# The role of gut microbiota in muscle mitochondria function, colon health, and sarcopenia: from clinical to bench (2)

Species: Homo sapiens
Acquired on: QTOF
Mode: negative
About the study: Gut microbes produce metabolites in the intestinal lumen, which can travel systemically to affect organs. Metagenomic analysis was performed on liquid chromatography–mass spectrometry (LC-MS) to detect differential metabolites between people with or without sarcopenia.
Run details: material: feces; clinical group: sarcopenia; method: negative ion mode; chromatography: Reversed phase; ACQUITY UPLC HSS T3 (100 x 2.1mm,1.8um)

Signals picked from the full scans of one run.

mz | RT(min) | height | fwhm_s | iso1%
77.055 | 1.24 | 8.5e3 | 4 | 5
102.028 | 1.24 | 3.2e3 | 4 | -
281.886 | 1.24 | 2.1e3 | 4 | -
283.882 | 1.24 | 2.0e3 | 4 | -
245.909 | 1.25 | 2.3e3 | 4 | -
117.020 | 1.26 | 8.5e3 | 4 | 5
201.077 | 1.26 | 3.5e3 | 3 | -
94.030 | 1.26 | 1.5e3 | 4 | -
247.906 | 1.26 | 1.4e3 | 5 | -
267.073 | 1.29 | 1.6e4 | 3 | 11
283.068 | 1.31 | 2.4e3 | 3 | -
282.084 | 1.32 | 2.0e3 | 4 | -
323.053 | 1.37 | 3.3e3 | 5 | 13
197.045 | 1.37 | 2.0e3 | 6 | -
350.072 | 1.37 | 1.8e3 | 7 | -
162.839 | 1.41 | 3.7e3 | 167 | -
160.842 | 1.42 | 4.1e3 | 165 | -
199.805 | 1.44 | 2.4e3 | 30 | -
202.072 | 1.45 | 3.1e3 | 7 | -
143.865 | 1.47 | 2.1e3 | 126 | -
180.053 | 1.48 | 1.6e3 | 5 | -
287.077 | 1.50 | 3.5e3 | 19 | 13
251.863 | 1.54 | 1.7e3 | 5 | -
215.887 | 1.55 | 2.7e3 | 6 | -
217.884 | 1.55 | 1.7e3 | 6 | -
182.046 | 1.56 | 1.7e3 | 8 | -
283.068 | 1.58 | 5.6e3 | 5 | 11
181.037 | 1.60 | 1.4e3 | 5 | -
141.868 | 1.67 | 3.2e3 | 165 | -
222.088 | 1.70 | 1.4e3 | 5 | -
289.093 | 1.71 | 2.0e3 | 7 | 18
291.876 | 1.72 | 2.4e3 | 4 | -
113.025 | 1.72 | 1.4e3 | 5 | -
131.035 | 1.73 | 1.7e4 | 4 | 6
87.046 | 1.73 | 1.2e4 | 5 | 4
255.899 | 1.73 | 2.4e3 | 4 | -
293.873 | 1.73 | 2.0e3 | 5 | -
257.897 | 1.73 | 1.7e3 | 4 | -
215.056 | 1.74 | 2.0e3 | 6 | -
199.061 | 1.76 | 2.9e3 | 4 | 16
164.072 | 1.81 | 2.8e4 | 3 | 7
147.046 | 1.81 | 1.7e3 | 3 | -
234.052 | 1.85 | 2.4e3 | 5 | -
165.042 | 1.86 | 1.3e4 | 4 | 5
167.035 | 1.88 | 1.4e3 | 7 | -
240.051 | 1.90 | 2.7e3 | 6 | 14
309.074 | 1.96 | 2.1e3 | 4 | -
183.066 | 1.97 | 3.2e3 | 5 | -
158.082 | 2.03 | 2.2e3 | 3 | -
131.035 | 2.03 | 1.9e3 | 4 | -
87.045 | 2.03 | 1.4e3 | 4 | -
218.103 | 2.05 | 8.1e3 | 3 | 9
297.084 | 2.06 | 3.0e3 | 3 | -
347.098 | 2.14 | 1.7e3 | 3 | -
496.130 | 2.18 | 3.0e3 | 13 | 20
229.155 | 2.18 | 2.1e3 | 4 | -
493.156 | 2.18 | 1.7e3 | 12 | -
433.134 | 2.18 | 1.5e3 | 11 | -
216.088 | 2.19 | 2.1e3 | 5 | -
469.111 | 2.19 | 2.0e3 | 12 | 21
239.067 | 2.19 | 3.2e3 | 3 | -
459.107 | 2.23 | 6.5e3 | 3 | 16
253.119 | 2.23 | 5.1e3 | 3 | 13
211.047 | 2.24 | 3.7e3 | 3 | -
287.077 | 2.24 | 1.8e3 | 4 | 18
215.056 | 2.25 | 5.7e3 | 3 | 11
220.072 | 2.25 | 2.4e3 | 4 | -
160.040 | 2.27 | 2.0e3 | 3 | 19
254.067 | 2.30 | 2.5e3 | 4 | 18
184.062 | 2.32 | 1.7e3 | 3 | -
195.053 | 2.33 | 1.5e5 | 3 | 5
180.029 | 2.33 | 5.6e3 | 3 | 9
211.047 | 2.33 | 3.7e3 | 3 | -
391.111 | 2.33 | 2.7e3 | 2 | 19
137.024 | 2.33 | 1.6e3 | 4 | -
253.119 | 2.35 | 2.0e3 | 3 | -
208.113 | 2.36 | 4.1e3 | 3 | 11
123.045 | 2.36 | 2.8e3 | 3 | -
216.124 | 2.36 | 2.2e3 | 3 | -
203.083 | 2.39 | 2.6e3 | 3 | -
101.061 | 2.40 | 3.2e3 | 3 | -
145.051 | 2.41 | 1.4e4 | 3 | 6
83.051 | 2.41 | 2.3e3 | 3 | -
131.071 | 2.42 | 2.9e3 | 3 | -
181.991 | 2.42 | 2.1e3 | 5 | 13
198.033 | 2.44 | 2.9e3 | 3 | -
220.072 | 2.44 | 1.5e3 | 3 | -
450.144 | 2.48 | 1.6e3 | 3 | -
158.082 | 2.49 | 1.6e3 | 3 | -
215.056 | 2.49 | 7.5e3 | 3 | 8
287.077 | 2.50 | 2.3e3 | 3 | -
145.051 | 2.52 | 1.5e4 | 3 | 6
101.061 | 2.52 | 6.1e3 | 3 | -
143.071 | 2.53 | 3.2e3 | 4 | -
199.061 | 2.54 | 3.6e3 | 3 | -
129.056 | 2.57 | 2.5e3 | 6 | -
443.125 | 2.58 | 1.6e3 | 4 | 21
324.023 | 2.59 | 1.6e3 | 3 | -
451.128 | 2.60 | 1.4e3 | 4 | -
109.030 | 2.67 | 8.6e3 | 3 | 7
157.087 | 2.69 | 1.1e4 | 3 | 9
325.007 | 2.69 | 1.4e3 | 3 | -
220.061 | 2.77 | 1.8e3 | 3 | -
276.054 | 2.81 | 2.4e3 | 4 | 11
136.077 | 2.83 | 3.0e3 | 2 | -
138.056 | 2.85 | 4.0e3 | 3 | -
571.184 | 2.87 | 1.5e3 | 3 | 29
215.083 | 2.93 | 2.0e3 | 3 | -
307.894 | 3.02 | 1.4e3 | 5 | -
183.030 | 3.03 | 2.2e4 | 4 | 7
183.083 | 3.03 | 7.2e4 | 3 | 6
139.092 | 3.03 | 5.4e3 | 3 | 9
225.113 | 3.03 | 3.5e3 | 3 | 15
343.923 | 3.03 | 2.5e3 | 3 | -
345.921 | 3.03 | 2.0e3 | 3 | -
124.017 | 3.03 | 1.9e3 | 5 | -
182.076 | 3.05 | 1.6e3 | 3 | -
229.098 | 3.08 | 2.7e3 | 3 | -
87.046 | 3.08 | 3.0e4 | 3 | 3
159.066 | 3.08 | 4.6e3 | 3 | -
281.106 | 3.23 | 1.8e3 | 3 | -
285.171 | 3.25 | 2.6e3 | 3 | 15
305.070 | 3.27 | 2.1e4 | 3 | 10
217.108 | 3.31 | 3.1e3 | 3 | -
207.066 | 3.33 | 2.0e3 | 3 | -
307.085 | 3.34 | 3.7e3 | 4 | 15
159.066 | 3.35 | 2.4e3 | 3 | -
225.076 | 3.35 | 1.9e3 | 3 | -
107.051 | 3.36 | 5.3e3 | 3 | -
223.061 | 3.36 | 2.2e3 | 5 | 16
222.077 | 3.36 | 1.4e3 | 3 | -
377.135 | 3.37 | 3.4e3 | 3 | 20
458.003 | 3.40 | 4.4e4 | 3 | 8
432.980 | 3.40 | 2.0e4 | 2 | 9
430.983 | 3.40 | 1.5e4 | 2 | 10
461.997 | 3.40 | 9.6e3 | 3 | 11
299.149 | 3.40 | 4.6e3 | 3 | 14
455.027 | 3.40 | 3.5e3 | 3 | 16
362.145 | 3.40 | 2.1e3 | 3 | -
172.098 | 3.40 | 1.7e3 | 3 | -
521.868 | 3.40 | 1.7e3 | 3 | -
395.007 | 3.41 | 4.3e3 | 3 | 16
494.971 | 3.41 | 2.1e3 | 3 | -
492.974 | 3.41 | 2.0e3 | 3 | -
557.844 | 3.41 | 1.5e3 | 3 | -
287.186 | 3.47 | 2.2e3 | 3 | -
185.039 | 3.47 | 2.2e3 | 6 | 20
544.243 | 3.51 | 8.8e3 | 3 | 22
243.124 | 3.52 | 3.0e4 | 3 | 9
190.051 | 3.52 | 3.9e3 | 3 | -
146.061 | 3.52 | 2.4e3 | 2 | -
209.046 | 3.55 | 1.4e3 | 10 | -
229.144 | 3.56 | 2.4e3 | 3 | -
115.077 | 3.57 | 3.5e3 | 2 | -
159.066 | 3.58 | 1.1e4 | 3 | 6
285.170 | 3.59 | 5.1e3 | 3 | 17
361.139 | 3.62 | 1.6e3 | 3 | 25
119.053 | 3.62 | 1.4e3 | 21 | -
219.846 | 3.63 | 3.6e3 | 92 | -
145.087 | 3.65 | 2.2e3 | 21 | -
323.161 | 3.66 | 3.2e3 | 6 | 17
243.124 | 3.66 | 1.9e3 | 3 | -
227.129 | 3.70 | 2.0e3 | 4 | -
241.108 | 3.71 | 1.3e4 | 3 | 10
184.098 | 3.71 | 2.5e3 | 3 | -
355.104 | 3.75 | 2.7e3 | 3 | 23
173.082 | 3.76 | 9.4e3 | 3 | 7
221.843 | 3.76 | 2.3e3 | 98 | -
493.243 | 3.80 | 1.7e3 | 6 | 39
207.066 | 3.81 | 2.1e3 | 3 | -
283.155 | 3.86 | 2.5e3 | 3 | 18
301.166 | 3.86 | 1.5e5 | 3 | 9
426.030 | 3.86 | 5.9e3 | 3 | 20
364.161 | 3.86 | 4.5e3 | 3 | 14
361.222 | 3.86 | 2.8e3 | 6 | 20
462.006 | 3.86 | 1.7e3 | 3 | -
386.141 | 3.86 | 1.5e3 | 3 | -
464.003 | 3.86 | 1.5e3 | 3 | -
299.150 | 3.89 | 1.8e3 | 3 | -
217.108 | 3.91 | 3.1e3 | 3 | -
345.134 | 3.91 | 2.0e3 | 3 | 16
285.170 | 3.91 | 3.2e3 | 3 | 13
327.101 | 3.94 | 2.0e3 | 3 | -
355.049 | 3.95 | 2.2e3 | 4 | 19
187.007 | 3.96 | 5.4e3 | 4 | 7
257.819 | 3.96 | 2.4e3 | 89 | -
255.822 | 3.96 | 2.2e3 | 39 | -
415.201 | 3.97 | 2.9e3 | 4 | 19
98.067 | 4.00 | 8.7e4 | 3 | 4
156.072 | 4.00 | 4.0e4 | 3 | 7
323.161 | 4.00 | 7.1e3 | 3 | 14
112.082 | 4.00 | 6.1e3 | 3 | -
261.161 | 4.00 | 1.8e3 | 6 | -
97.060 | 4.01 | 2.8e3 | 3 | -
329.103 | 4.02 | 4.7e3 | 3 | 16
392.098 | 4.03 | 5.5e3 | 3 | 17
365.079 | 4.03 | 1.5e3 | 3 | -
359.137 | 4.05 | 1.6e3 | 6 | -
220.062 | 4.07 | 9.8e3 | 3 | 12
144.045 | 4.07 | 4.3e3 | 3 | 12
